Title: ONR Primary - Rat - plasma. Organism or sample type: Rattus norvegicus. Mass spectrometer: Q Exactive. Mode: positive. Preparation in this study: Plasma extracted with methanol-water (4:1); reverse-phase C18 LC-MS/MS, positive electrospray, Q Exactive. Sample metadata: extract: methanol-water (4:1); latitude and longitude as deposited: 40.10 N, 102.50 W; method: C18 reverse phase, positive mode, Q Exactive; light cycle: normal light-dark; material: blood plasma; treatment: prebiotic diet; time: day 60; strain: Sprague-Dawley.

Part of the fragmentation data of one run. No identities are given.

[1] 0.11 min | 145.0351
84.9598 (18) | 97.0075 (12) | 102.9704 (5) | 121.9663 (6) | 122.0192 (100) | 126.9554 (2)

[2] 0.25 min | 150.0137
62.9821 (93) | 80.9481 (9) | 82.9450 (31) | 100.0244 (5) | 104.0525 (2) | 120.0032 (100) | 128.0191 (6) | 150.0138 (56)

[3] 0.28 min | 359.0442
62.9821 (9) | 132.0031 (10) | 138.0525 (4) | 146.0186 (4) | 191.0402 (5) | 199.9904 (20) | 204.0243 (14) | 255.0328 (9) | 257.0482 (7) | 269.0482 (54) | 287.0586 (16) | 301.0379 (13) | 315.0535 (5) | 359.0437 (100)

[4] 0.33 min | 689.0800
182.0428 (2) | 257.0733 (2) | 315.0796 (100) | 316.0832 (4) | 353.0365 (17) | 381.0240 (2) | 396.9917 (11)

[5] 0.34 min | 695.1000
81.1006 (5) | 87.9682 (5) | 138.0528 (7) | 199.9905 (10) | 203.0752 (6) | 204.0247 (9) | 205.0949 (6) | 241.8028 (5) | 269.0484 (12) | 287.0590 (8) | 315.0808 (10) | 337.0612 (96) | 359.0434 (100) | 403.0088 (21)

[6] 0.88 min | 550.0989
112.0994 (5) | 146.0602 (17) | 188.0706 (100) | 189.0739 (4) | 205.0972 (25) | 302.0192 (8) | 346.0082 (7)

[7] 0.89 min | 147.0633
91.0543 (7) | 118.0651 (100) | 119.0686 (16) | 147.0635 (5)

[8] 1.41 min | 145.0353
84.9598 (16) | 97.0077 (11) | 102.9700 (5) | 118.0651 (17) | 122.0193 (100)

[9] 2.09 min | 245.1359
57.4062 (4) | 58.1743 (5) | 71.2554 (7) | 86.0966 (14) | 167.5724 (6) | 229.8976 (6) | 245.1359 (100)

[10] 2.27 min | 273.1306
58.0655 (21) | 84.9600 (3) | 168.0775 (4) | 215.0664 (4) | 273.1302 (100)

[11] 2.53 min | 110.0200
55.0548 (2) | 67.0545 (9) | 72.9373 (2) | 77.9990 (4) | 81.0700 (4) | 82.0650 (2) | 87.0040 (100) | 90.9477 (3) | 93.0699 (3) | 96.0091 (16)

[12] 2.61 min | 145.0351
84.9597 (11) | 97.0075 (10) | 102.9702 (3) | 121.9660 (3) | 122.0192 (100)

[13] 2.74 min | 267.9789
50.9588 (4) | 66.0958 (5) | 117.0573 (28) | 143.0738 (8) | 225.9687 (100) | 239.1599 (5) | 249.8084 (7) | 267.9782 (9)

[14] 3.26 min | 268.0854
57.9707 (4) | 70.8838 (5) | 173.0943 (7) | 175.8392 (5) | 209.0492 (6) | 210.2677 (6) | 227.0590 (49) | 233.1473 (6) | 245.0694 (100) | 263.0804 (42)

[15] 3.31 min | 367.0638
54.0222 (5) | 70.9867 (5) | 87.9361 (6) | 201.0071 (40) | 221.0356 (7) | 237.2794 (6) | 257.0701 (7) | 264.9679 (14) | 321.0309 (100) | 339.0406 (67) | 344.9539 (7)

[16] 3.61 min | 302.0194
70.0654 (27) | 72.9375 (7) | 90.9476 (16) | 107.9506 (5) | 112.0994 (100) | 116.9508 (7) | 130.9666 (6) | 150.9921 (5) | 157.0055 (6) | 174.0087 (6) | 243.0071 (7) | 255.1125 (26) | 256.1158 (5) | 302.0192 (6)

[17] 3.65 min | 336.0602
64.0721 (19) | 100.1178 (20) | 105.0752 (21) | 111.0140 (19) | 181.0208 (19) | 336.0630 (100)

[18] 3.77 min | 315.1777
65.9402 (1) | 114.9067 (1) | 227.1177 (10) | 238.8581 (2) | 255.1124 (6) | 257.0767 (2) | 269.1285 (3) | 287.1385 (3) | 315.1775 (100)

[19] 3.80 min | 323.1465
68.9789 (4) | 264.9861 (11) | 289.2795 (5) | 323.1468 (100)

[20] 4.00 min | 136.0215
91.0541 (3) | 93.0699 (3) | 95.0851 (2) | 107.0856 (3) | 121.0880 (2) | 136.0216 (100)

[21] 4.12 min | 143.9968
56.9652 (2) | 60.9580 (5) | 78.9970 (2) | 79.0179 (5) | 84.9597 (75) | 88.0233 (2) | 97.0076 (25) | 102.0127 (3) | 102.9702 (15) | 120.0236 (47) | 120.9647 (2) | 120.9808 (10) | 121.9661 (14) | 122.0192 (100)

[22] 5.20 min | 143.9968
56.9652 (3) | 60.9581 (6) | 62.9295 (19) | 79.0181 (13) | 84.9598 (54) | 88.0232 (13) | 97.0077 (18) | 102.9704 (12) | 103.9554 (10) | 120.0236 (30) | 120.9650 (13) | 120.9807 (7) | 121.9661 (100) | 122.0192 (88)

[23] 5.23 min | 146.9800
64.9277 (23) | 105.9536 (9) | 119.0855 (3) | 122.0192 (8) | 123.9643 (100) | 124.0153 (20) | 130.0288 (4) | 142.0255 (2) | 146.9802 (2)

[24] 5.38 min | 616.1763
56.9585 (4) | 62.0865 (5) | 66.9028 (5) | 225.7525 (7) | 464.9535 (8) | 498.1503 (12) | 557.1652 (52) | 566.9000 (7) | 616.1749 (100)

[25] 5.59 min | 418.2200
119.0855 (100) | 120.0888 (67) | 121.0923 (19)

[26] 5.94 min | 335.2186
74.9866 (4) | 335.2188 (100)

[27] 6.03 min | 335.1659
55.9349 (3) | 72.9375 (3) | 90.9476 (4) | 104.1068 (19) | 150.9100 (3) | 204.0217 (3) | 248.9783 (4) | 249.9816 (4) | 255.0680 (4) | 281.0978 (4) | 283.1133 (4) | 331.1356 (14) | 333.1505 (39) | 335.1664 (100)

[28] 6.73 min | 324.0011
97.0594 (7) | 117.1559 (6) | 145.1521 (7) | 158.9596 (9) | 178.8404 (8) | 198.9545 (17) | 212.9678 (8) | 239.0090 (9) | 251.9803 (8) | 262.1654 (7) | 264.9871 (100) | 281.9879 (10) | 323.9997 (12)

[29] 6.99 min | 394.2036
66.9813 (5) | 71.0202 (7) | 82.9321 (6) | 149.8096 (6) | 161.8629 (6) | 175.8439 (6) | 306.8212 (6) | 351.1625 (12) | 353.1781 (59) | 371.1881 (100) | 372.1916 (10)

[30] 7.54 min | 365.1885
72.9374 (8) | 90.9477 (4) | 279.1048 (17) | 281.1194 (34) | 283.1343 (11) | 297.1140 (8) | 299.1298 (31) | 301.1456 (100) | 302.1490 (9) | 319.1564 (93) | 320.1590 (7) | 324.1630 (6) | 337.1675 (11) | 342.1690 (3)

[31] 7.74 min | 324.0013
107.0581 (6) | 158.9587 (18) | 181.9511 (8) | 196.9380 (7) | 196.9986 (15) | 198.9536 (21) | 212.9692 (10) | 238.0002 (8) | 239.0084 (9) | 251.9810 (6) | 264.9881 (100) | 265.9891 (6) | 282.9976 (7) | 324.0007 (25)

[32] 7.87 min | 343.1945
70.0656 (9) | 72.9375 (4) | 80.1104 (4) | 90.9476 (7) | 97.0764 (4) | 99.9479 (5) | 101.8970 (4) | 112.0995 (100) | 148.9653 (4) | 150.0846 (4) | 159.9941 (3) | 300.0240 (8) | 302.0193 (47) | 343.1922 (35)

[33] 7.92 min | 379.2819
189.0062 (9) | 241.0612 (6) | 295.1385 (7) | 315.1609 (23) | 333.1707 (9) | 337.1682 (24) | 339.1607 (8) | 379.2823 (100)

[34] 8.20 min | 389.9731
132.0031 (89) | 146.0191 (44) | 149.8986 (11) | 204.9415 (8) | 218.9567 (7) | 253.0246 (12) | 273.9626 (35) | 279.0029 (44) | 291.9731 (100) | 301.9937 (59) | 304.9783 (8) | 321.9824 (42) | 345.9816 (41) | 389.9747 (44)

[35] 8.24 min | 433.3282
109.1013 (5) | 163.0628 (4) | 192.1516 (4) | 195.1705 (4) | 309.1500 (18) | 311.1666 (17) | 311.3047 (4) | 327.1596 (5) | 329.1772 (100) | 347.1892 (46) | 352.1930 (6) | 388.1944 (5) | 411.2078 (5) | 433.3281 (56)

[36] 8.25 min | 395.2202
116.9721 (44) | 116.9847 (23) | 131.0004 (26) | 145.0159 (22) | 158.9951 (32) | 173.0107 (60) | 174.9899 (75) | 177.0056 (43) | 189.0054 (70) | 203.0210 (28) | 313.1662 (29) | 330.1815 (26) | 331.1779 (100) | 349.1886 (50)

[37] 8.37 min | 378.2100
72.9536 (5) | 78.0529 (4) | 93.9956 (4) | 108.8678 (4) | 146.9725 (4) | 214.9424 (5) | 255.0673 (6) | 257.0826 (7) | 333.1522 (16) | 335.1663 (52) | 337.1818 (100) | 338.1883 (6) | 355.1937 (65)

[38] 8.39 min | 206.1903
80.9480 (2) | 113.9637 (7) | 114.9651 (2) | 115.9641 (30) | 116.0530 (1) | 116.9717 (2) | 121.0883 (1) | 131.9740 (4) | 132.9749 (1) | 133.9744 (11) | 148.1119 (2) | 165.9909 (2) | 184.0015 (4) | 206.1904 (100)

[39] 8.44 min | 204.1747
72.9375 (8) | 90.9477 (2) | 112.9670 (6) | 113.9637 (100) | 130.9770 (3) | 131.9742 (52) | 148.1120 (3) | 154.9900 (9) | 187.1478 (4) | 204.1747 (85)

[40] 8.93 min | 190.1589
73.0118 (3) | 115.1373 (3) | 149.0237 (28) | 149.0822 (4) | 180.7995 (4) | 190.1591 (100)

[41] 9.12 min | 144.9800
62.9294 (20) | 103.9555 (10) | 121.9661 (100) | 144.9820 (3)

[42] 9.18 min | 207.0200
115.9641 (100) | 116.9718 (5) | 133.9745 (37) | 165.9910 (6) | 184.0017 (15)

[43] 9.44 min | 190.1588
103.1010 (6) | 149.0235 (22) | 190.1587 (100)

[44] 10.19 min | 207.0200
115.9640 (100) | 116.9719 (4) | 133.9745 (45) | 156.9914 (3) | 165.9908 (11) | 184.0012 (16)

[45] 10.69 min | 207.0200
115.9640 (100) | 116.9722 (2) | 133.9744 (32) | 136.1632 (2) | 165.9904 (3) | 184.0017 (13)

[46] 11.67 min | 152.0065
88.0043 (100) | 89.0019 (14) | 92.0967 (6) | 97.0094 (77) | 100.0137 (7) | 106.0142 (7) | 111.0199 (11) | 115.9639 (9) | 133.9737 (12) | 138.9801 (6)

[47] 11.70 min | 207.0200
63.9879 (3) | 94.0140 (3) | 115.9640 (100) | 116.9718 (3) | 133.9745 (40) | 165.1134 (4) | 165.9902 (5) | 173.8376 (3) | 184.0010 (12)

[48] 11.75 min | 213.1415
90.9032 (8) | 129.0478 (26) | 131.0272 (5) | 131.9296 (35) | 145.0425 (37) | 147.0215 (3) | 149.9403 (85) | 167.9511 (3) | 170.1902 (3) | 172.9568 (3) | 179.0998 (9) | 195.1310 (24) | 197.1106 (9) | 213.1416 (100)

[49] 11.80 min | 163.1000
71.9295 (4) | 72.9373 (36) | 90.9476 (14) | 108.9584 (4) | 113.9636 (100) | 121.9661 (9) | 122.0712 (4) | 125.9610 (4) | 131.9742 (56) | 133.9535 (3) | 139.9767 (7) | 140.9907 (16) | 147.0916 (3) | 163.0974 (78)

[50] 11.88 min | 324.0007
105.0425 (7) | 107.0582 (5) | 112.9292 (6) | 158.9593 (8) | 181.9507 (7) | 196.9984 (20) | 198.9539 (24) | 212.9689 (15) | 238.0004 (14) | 239.0078 (7) | 264.9878 (100) | 281.9898 (7) | 282.9970 (6) | 324.0003 (26)

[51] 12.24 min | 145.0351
62.9295 (6) | 84.9598 (10) | 97.0076 (10) | 102.9702 (3) | 103.9554 (3) | 121.9662 (36) | 122.0192 (100)
